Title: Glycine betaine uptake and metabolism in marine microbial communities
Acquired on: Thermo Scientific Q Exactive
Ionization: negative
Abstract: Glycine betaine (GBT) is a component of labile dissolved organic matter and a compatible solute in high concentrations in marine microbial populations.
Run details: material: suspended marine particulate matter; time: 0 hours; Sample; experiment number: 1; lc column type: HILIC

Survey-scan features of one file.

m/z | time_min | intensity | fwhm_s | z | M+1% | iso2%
163.0616 | 19.38 | 1.3e6 | 6 | - | - | -
122.0348 | 19.38 | 1.2e6 | 6 | - | - | -
134.0349 | 19.38 | 1.2e6 | 7 | - | - | -
131.0352 | 19.38 | 1.2e6 | 5 | - | - | -
60.9822 | 19.42 | 1.2e6 | 7 | - | - | -
60.9878 | 19.49 | 6.6e6 | 131 | - | - | -
61.0005 | 19.54 | 1.3e6 | 25 | - | - | -
60.9831 | 19.57 | 1.4e6 | 23 | - | - | -
60.9667 | 19.60 | 1.4e6 | 5 | - | - | -
61.0165 | 19.60 | 1.4e6 | 7 | - | - | -
60.9956 | 19.62 | 6.6e6 | 81 | - | - | -
90.9701 | 19.68 | 1.7e6 | 11 | - | - | -
109.0395 | 19.75 | 1.9e6 | 7 | - | - | -
60.9667 | 19.76 | 1.6e6 | 6 | - | - | -
90.9701 | 19.79 | 1.7e6 | 7 | - | - | -
60.9957 | 19.92 | 5.6e6 | 20 | - | - | -
60.9831 | 19.95 | 1.3e6 | 4 | - | - | -
83.0238 | 20.01 | 5.7e6 | 4 | - | - | -
109.0395 | 20.01 | 4.3e6 | 8 | 1 | 4 | -
68.0129 | 20.01 | 2.1e6 | 6 | - | - | -
65.0132 | 20.01 | 2.0e6 | 8 | - | - | -
92.0242 | 20.01 | 1.6e6 | 4 | - | - | -
136.0505 | 20.01 | 1.4e6 | 7 | - | - | -
82.0286 | 20.01 | 1.4e6 | 4 | - | - | -
148.0506 | 20.01 | 1.4e6 | 7 | - | - | -
122.0348 | 20.01 | 1.4e6 | 7 | - | - | -
66.0085 | 20.01 | 1.4e6 | 7 | - | - | -
134.0349 | 20.01 | 1.3e6 | 8 | - | - | -
163.0616 | 20.01 | 1.2e6 | 8 | - | - | -
90.9701 | 20.06 | 1.7e6 | 25 | - | - | -
60.9829 | 20.22 | 1.3e6 | 11 | - | - | -
132.0556 | 20.31 | 1.6e6 | 9 | - | - | -
90.9701 | 20.33 | 1.8e6 | 7 | - | - | -
60.9831 | 20.36 | 1.2e6 | 18 | - | - | -
60.9958 | 20.39 | 5.8e6 | 19 | - | - | -
66.0085 | 20.39 | 1.8e6 | 8 | - | - | -
61.0005 | 20.44 | 1.3e6 | 40 | - | - | -
60.9668 | 20.44 | 1.2e6 | 13 | - | - | -
145.0509 | 20.45 | 1.6e6 | 27 | - | - | -
136.0505 | 20.45 | 1.3e6 | 26 | - | - | -
68.0129 | 20.45 | 1.2e6 | 24 | - | - | -
148.0505 | 20.45 | 1.2e6 | 20 | - | - | -
163.0616 | 20.45 | 1.1e6 | 27 | - | - | -
61.0013 | 20.53 | 1.1e6 | 4 | - | - | -
60.9956 | 20.59 | 5.4e6 | 8 | - | - | -
107.0351 | 20.59 | 3.6e6 | 27 | - | - | -
83.0238 | 20.59 | 3.1e6 | 8 | - | - | -
132.0556 | 20.59 | 1.8e6 | 26 | 1 | 8 | -
90.9701 | 20.64 | 1.8e6 | 18 | - | - | -
60.9666 | 20.64 | 1.4e6 | 13 | - | - | -
60.9829 | 20.67 | 1.1e6 | 13 | - | - | -
60.9829 | 20.72 | 1.2e6 | 8 | - | - | -
60.9958 | 20.74 | 5.4e6 | 9 | - | - | -
90.9700 | 20.77 | 1.7e6 | 5 | - | - | -
90.9701 | 20.81 | 1.8e6 | 4 | - | - | -
83.0238 | 20.85 | 2.2e6 | 12 | - | - | -
132.0556 | 20.85 | 1.5e6 | 12 | - | - | -
106.0398 | 20.91 | 4.3e6 | 6 | - | - | -
60.9833 | 20.91 | 1.2e6 | 13 | - | - | -
90.9701 | 20.96 | 1.8e6 | 13 | - | - | -
106.0398 | 20.99 | 3.8e6 | 5 | - | - | -
61.0006 | 21.00 | 1.2e6 | 36 | - | - | -
60.9956 | 21.05 | 6.1e6 | 12 | - | - | -
60.9666 | 21.08 | 1.3e6 | 5 | - | - | -
109.0395 | 21.13 | 2.3e6 | 5 | - | - | -
60.9828 | 21.13 | 1.2e6 | 13 | - | - | -
60.9667 | 21.15 | 1.2e6 | 9 | - | - | -
106.0398 | 21.19 | 9.0e6 | 12 | - | - | -
109.0395 | 21.19 | 3.3e6 | 9 | - | - | -
107.0351 | 21.19 | 3.3e6 | 23 | - | - | -
132.0555 | 21.19 | 2.0e6 | 8 | - | - | -
145.0509 | 21.19 | 1.6e6 | 11 | 1 | 8 | -
136.0505 | 21.19 | 1.4e6 | 8 | - | - | -
148.0505 | 21.19 | 1.4e6 | 9 | 1 | 10 | -
122.0348 | 21.19 | 1.3e6 | 4 | - | - | -
92.0241 | 21.19 | 1.2e6 | 8 | - | - | -
90.9701 | 21.26 | 1.7e6 | 9 | - | - | -
60.9830 | 21.32 | 1.2e6 | 14 | - | - | -
65.0132 | 21.37 | 2.3e6 | 5 | - | - | -
68.0129 | 21.37 | 1.8e6 | 6 | - | - | -
66.0085 | 21.37 | 1.1e6 | 6 | - | - | -
60.9958 | 21.38 | 5.7e6 | 23 | - | - | -
107.0354 | 21.38 | 1.3e6 | 8 | 1 | 14 | -
90.9701 | 21.40 | 1.8e6 | 15 | - | - | -
132.0556 | 21.40 | 1.7e6 | 19 | 1 | 12 | -
60.9666 | 21.40 | 1.4e6 | 7 | - | - | -
74.9925 | 21.46 | 1.8e6 | 136 | - | - | -
60.9880 | 21.48 | 7.0e6 | 20 | - | - | -
61.0005 | 21.51 | 1.2e6 | 3 | - | - | -
66.0084 | 21.55 | 2.4e6 | 5 | - | - | -
